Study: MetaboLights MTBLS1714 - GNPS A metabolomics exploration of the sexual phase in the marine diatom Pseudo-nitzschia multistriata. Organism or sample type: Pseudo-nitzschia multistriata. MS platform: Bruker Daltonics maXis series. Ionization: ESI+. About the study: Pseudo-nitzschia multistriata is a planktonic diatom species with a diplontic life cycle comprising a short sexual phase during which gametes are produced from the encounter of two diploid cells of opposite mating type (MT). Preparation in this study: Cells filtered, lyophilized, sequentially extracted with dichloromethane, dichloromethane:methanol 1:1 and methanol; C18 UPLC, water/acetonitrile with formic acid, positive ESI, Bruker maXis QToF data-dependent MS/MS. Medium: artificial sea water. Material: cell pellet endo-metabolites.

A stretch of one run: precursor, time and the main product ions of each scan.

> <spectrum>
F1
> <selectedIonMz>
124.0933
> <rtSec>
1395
(62.932) 76
(64.931) 77
(77.043) 41
(79.058) 40
(83.065) 55
(106.071) 62
(107.077) 26
(121.972) 25
(122.103) 546
(124.093) 999

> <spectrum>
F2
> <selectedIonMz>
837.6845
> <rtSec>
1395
(317.223) 46
(609.470) 35
(835.672) 75
(837.686) 999

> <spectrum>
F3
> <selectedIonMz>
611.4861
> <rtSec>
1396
(181.131) 25
(301.226) 18
(335.196) 21
(357.254) 18
(609.492) 18
(611.486) 999

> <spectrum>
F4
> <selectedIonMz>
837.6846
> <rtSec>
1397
(93.075) 26
(317.221) 47
(609.468) 28
(835.669) 43
(837.686) 999

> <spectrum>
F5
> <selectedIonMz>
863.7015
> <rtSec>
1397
(81.074) 29
(317.223) 47
(609.470) 42
(861.688) 40
(863.701) 999

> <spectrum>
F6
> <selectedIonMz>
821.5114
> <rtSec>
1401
(431.204) 70
(433.255) 122
(445.219) 128
(446.225) 89
(447.233) 183
(459.235) 126
(460.242) 124
(461.250) 206
(819.613) 113
(821.512) 999

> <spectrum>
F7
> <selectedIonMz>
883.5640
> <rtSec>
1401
(433.254) 212
(445.218) 180
(459.235) 366
(460.242) 516
(461.248) 370
(533.273) 343
(593.297) 999
(594.300) 472
(863.540) 197
(883.566) 422

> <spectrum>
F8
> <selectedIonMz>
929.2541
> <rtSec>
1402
(433.254) 38
(459.234) 30
(460.243) 44
(461.248) 39
(927.556) 139
(929.255) 999

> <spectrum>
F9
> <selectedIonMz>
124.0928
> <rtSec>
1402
(62.932) 72
(64.931) 64
(77.043) 26
(79.059) 29
(82.070) 25
(83.065) 57
(106.071) 30
(121.972) 26
(122.102) 434
(124.093) 999

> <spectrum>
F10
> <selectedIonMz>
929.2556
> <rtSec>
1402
(460.243) 29
(927.560) 71
(929.256) 999

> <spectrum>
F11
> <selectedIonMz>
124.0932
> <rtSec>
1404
(62.932) 66
(64.931) 66
(77.043) 28
(79.059) 37
(82.070) 31
(83.065) 47
(106.071) 30
(107.079) 24
(122.103) 459
(124.093) 999

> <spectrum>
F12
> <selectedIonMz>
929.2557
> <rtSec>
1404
(226.962) 23
(929.255) 999
